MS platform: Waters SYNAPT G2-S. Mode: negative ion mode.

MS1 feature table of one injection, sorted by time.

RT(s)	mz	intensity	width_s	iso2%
94	488.136	2.7e3	9	-
94	556.124	2.2e3	7	-
94	325.031	2.2e3	9	-
94	403.047	1.6e3	13	-
94	471.034	1.6e3	10	-
94	624.111	1.4e3	9	-
94	539.022	1.4e3	9	-
94	397.031	1.4e3	9	-
94	641.211	1.2e3	6	-
94	710.205	1.1e3	5	-
94	693.108	1.0e3	8	-
94	482.118	9.5e2	5	-
94	709.199	9.4e2	6	-
94	847.193	7.6e2	5	-
94	327.028	7.0e2	8	-
94	777.185	6.9e2	5	-
94	550.106	6.8e2	5	-
94	366.997	6.2e2	8	-
95	266.062	1.0e3	23	-
95	470.024	6.4e2	24	-
95	572.147	4.5e2	4	-
95	435.858	4.4e2	5	-
96	607.009	7.7e2	10	-
96	188.002	5.8e2	8	-
96	674.994	4.6e2	11	-
97	282.084	3.6e3	7	-
97	269.125	1.5e3	8	-
97	350.071	1.3e3	7	-
97	267.096	1.1e3	24	-
97	291.107	1.0e3	7	-
97	150.042	5.7e2	6	-
98	182.046	1.4e3	8	-
98	244.885	6.9e2	7	-
98	239.905	4.2e2	9	-
102	138.056	7.5e2	11	-
102	240.910	5.7e2	43	-
103	150.916	8.6e2	41	-
103	330.880	6.0e2	22	-
103	335.082	4.2e2	13	-
104	237.091	1.8e3	10	-
